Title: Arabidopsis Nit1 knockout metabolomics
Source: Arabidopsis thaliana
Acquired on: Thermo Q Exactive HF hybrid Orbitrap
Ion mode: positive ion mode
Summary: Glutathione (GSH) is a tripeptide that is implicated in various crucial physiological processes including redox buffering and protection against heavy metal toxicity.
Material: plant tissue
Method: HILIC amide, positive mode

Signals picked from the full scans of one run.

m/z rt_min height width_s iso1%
171.1493 3.31 1.2e6 3 -
393.0587 3.36 9.3e5 9 -
100.0759 3.37 6.9e6 5 -
364.0880 3.37 4.9e6 10 -
409.1111 3.37 2.5e6 11 20
347.0614 3.37 1.9e6 8 19
225.0863 3.37 1.6e6 5 -
207.0758 3.37 8.5e5 9 -
225.0892 3.37 2.4e6 8 -
139.0756 3.37 1.6e6 7 10
388.1326 3.37 1.5e6 11 19
427.0825 3.37 1.1e6 8 -
86.0602 3.37 9.8e5 6 -
88.0759 3.38 3.2e6 3 -
225.0657 3.38 1.8e6 10 -
433.1904 3.38 7.8e5 7 -
150.0586 3.39 1.3e6 8 -
192.0420 3.39 1.0e6 8 -
224.0681 3.40 9.5e5 5 -
146.0636 3.41 7.0e6 18 7
386.1213 3.41 6.5e6 7 -
95.0857 3.41 5.1e6 7 8
175.0392 3.41 4.8e6 8 -
149.0963 3.41 3.2e6 9 12
147.0443 3.41 3.1e6 7 12
163.1119 3.41 2.9e6 8 -
84.0446 3.41 2.6e6 12 -
174.0763 3.41 2.4e6 12 -
91.0544 3.41 2.4e6 5 -
328.1971 3.41 2.2e6 5 -
119.0493 3.41 1.8e6 8 -
123.0806 3.41 1.7e6 7 -
296.1345 3.41 1.6e6 20 -
119.0857 3.41 1.5e6 8 -
92.0370 3.41 1.2e6 4 -
165.1276 3.41 1.1e6 8 -
113.0598 3.41 1.0e6 9 -
432.1871 3.42 3.7e6 8 -
388.2053 3.42 2.1e6 8 20
780.5543 3.42 1.8e6 5 46
344.1344 3.42 7.8e5 5 -
161.1327 3.42 3.1e6 8 12
104.0708 3.43 1.8e6 3 -
192.0770 3.45 4.9e6 3 8
189.1276 3.47 6.0e6 7 14
135.1170 3.47 4.3e6 10 -
139.9149 3.47 3.8e6 8 -
445.2550 3.47 2.8e6 9 -
282.1555 3.47 2.3e6 6 14
240.8665 3.47 1.9e6 7 -
139.0504 3.47 1.8e6 7 -
381.1145 3.47 1.7e6 8 19
162.0763 3.47 1.3e6 7 -
179.1434 3.47 1.3e6 8 -
144.0657 3.47 1.0e6 8 -
341.8183 3.47 8.2e5 3 -
114.0552 3.47 7.9e5 12 -
156.1133 3.47 2.4e6 8 8
346.0774 3.47 1.5e6 7 -
147.1170 3.47 9.7e5 9 -
626.2086 3.50 1.7e6 2 -
381.0824 3.50 1.6e6 2 -
123.1170 3.50 1.1e6 7 -
596.1980 3.50 8.9e5 2 -
209.0810 3.50 7.9e5 2 -
289.0558 3.50 7.7e5 5 -
138.0188 3.51 7.1e6 1 -
268.1395 3.51 5.0e6 4 9
378.1764 3.51 4.7e6 3 20
328.1429 3.51 4.5e6 1 -
88.0759 3.51 3.3e6 8 -
211.1332 3.51 3.2e6 1 -
118.0653 3.51 2.7e6 28 10
241.1437 3.51 2.4e6 4 15
305.1500 3.51 2.2e6 7 18
84.0446 3.51 2.2e6 4 -
120.0446 3.51 1.8e6 4 7
174.1128 3.51 1.8e6 6 -
760.5132 3.51 1.6e6 1 43
229.1438 3.51 1.5e6 1 -
834.5403 3.51 1.5e6 1 53
571.4729 3.51 1.5e6 1 48
538.2293 3.51 1.5e6 5 28
220.0820 3.51 1.4e6 4 -
573.4883 3.51 1.4e6 1 32
762.5283 3.51 1.3e6 1 36
598.2503 3.51 1.3e6 2 35
140.0344 3.51 1.3e6 1 -
202.1262 3.51 9.6e5 29 20
300.1082 3.51 9.2e5 3 -
240.0867 3.51 9.1e5 1 -
199.0966 3.51 8.5e5 4 -
209.1176 3.51 8.5e5 2 -
126.0551 3.51 8.4e5 4 -
94.0653 3.51 8.3e5 4 -
98.0602 3.51 7.8e5 2 -
353.1924 3.52 3.1e6 4 15
432.2597 3.52 2.4e6 2 26
756.5547 3.52 1.8e6 3 46
758.5699 3.52 1.6e6 2 45
778.5390 3.52 1.3e6 5 55
340.0525 3.52 1.1e6 8 -
374.1215 3.54 8.8e5 6 26
425.1579 3.55 4.1e6 9 19
118.0653 3.55 2.1e6 4 -
88.0759 3.55 3.4e6 4 -
146.0636 3.58 6.4e6 2 -
84.0446 3.58 1.7e6 2 -
362.0642 3.59 1.5e6 8 17
118.0653 3.59 2.4e6 6 -
159.0443 3.59 8.6e5 7 14
146.0636 3.61 6.3e6 5 -
154.0501 3.61 1.9e6 14 -
84.0446 3.62 1.7e6 7 -
92.0371 3.64 1.3e6 6 -
130.1592 3.65 1.5e6 3 -
343.1181 3.65 1.0e6 10 18
373.1287 3.65 8.9e5 12 -
88.0759 3.66 3.6e6 8 -
193.0499 3.68 5.3e6 10 11
427.1736 3.68 9.4e5 11 20
146.0636 3.73 5.3e6 2 -
393.0589 3.73 1.0e6 9 22
118.0653 3.74 1.9e6 16 -
130.1592 3.75 1.4e6 6 -
252.1095 3.76 5.9e6 12 11
176.0920 3.76 1.7e6 7 8
124.0395 3.79 1.2e6 2 -
85.0649 3.79 9.7e5 3 -
138.0552 3.80 5.7e6 9 -
84.0446 3.80 1.6e6 7 -
61.0400 3.80 1.6e6 5 -
233.0594 3.80 1.6e6 9 9
130.1592 3.80 1.4e6 3 -
399.1059 3.80 1.1e6 11 16
338.0642 3.80 9.0e5 13 15
282.0977 3.80 8.4e5 11 12
199.0967 3.80 8.3e5 15 -
310.1501 3.80 8.1e5 14 -
88.0759 3.83 3.6e6 7 -
230.1027 3.85 9.7e5 7 16
146.0636 3.87 5.6e6 11 -
374.1216 3.87 1.5e6 5 -
85.0649 3.87 1.4e6 5 7
92.0370 3.87 1.3e6 2 -
124.0395 3.89 4.9e6 8 7
282.1552 3.90 3.2e6 11 11
303.0846 3.90 2.1e6 10 14
130.1592 3.90 1.6e6 7 -
353.1924 3.90 1.6e6 10 -
84.0446 3.90 1.4e6 2 -
143.0817 3.90 1.5e6 35 9
88.0759 3.92 3.6e6 14 -
405.2320 3.95 8.2e5 19 -
125.0711 3.95 8.1e5 66 -
61.0400 3.96 1.6e6 7 -
84.0446 3.96 1.5e6 20 -
146.0636 3.97 5.4e6 5 -
130.1592 3.97 1.7e6 5 -
409.1840 3.97 1.5e6 8 22
92.0371 3.98 1.2e6 6 -
148.0606 4.00 1.7e6 7 6
162.0552 4.04 4.6e6 9 10
323.1640 4.04 1.1e6 10 19
146.0636 4.05 5.2e6 6 -
362.0643 4.05 2.0e6 9 -
92.0371 4.05 1.0e6 2 -
425.1219 4.05 8.7e5 11 23
163.0756 4.09 4.9e6 6 -
131.0493 4.09 2.8e6 11 -
406.2079 4.09 2.6e6 24 21
427.1374 4.09 2.6e6 14 -
314.1457 4.09 1.0e6 12 16
92.0371 4.09 8.5e5 2 -
135.1017 4.10 3.5e6 8 -
118.0653 4.10 2.2e6 6 -
214.0779 4.11 7.9e5 3 -
118.0653 4.13 2.0e6 13 -
335.1108 4.14 5.0e6 12 15
130.1592 4.14 2.0e6 10 -
342.2128 4.14 1.0e6 13 15
135.1017 4.15 5.3e6 5 5
188.1284 4.15 3.1e6 68 -
319.1369 4.18 2.2e6 9 11
189.1277 4.20 8.2e5 8 22
289.0559 4.20 6.3e6 11 12
306.1188 4.20 1.9e6 12 12
144.9824 4.21 5.2e6 39 -
127.0392 4.21 3.2e6 16 -
130.1592 4.23 2.1e6 6 -
401.1215 4.24 3.1e6 9 15
385.1475 4.24 1.4e6 8 19
380.1921 4.26 3.0e6 11 18
131.0493 4.27 3.8e6 3 -
207.1383 4.28 1.8e6 8 16
170.1178 4.29 4.2e6 28 -
130.0501 4.29 3.8e6 23 -
365.1212 4.29 2.7e6 9 17
538.2293 4.29 1.1e6 6 31
225.1124 4.29 1.1e6 4 16
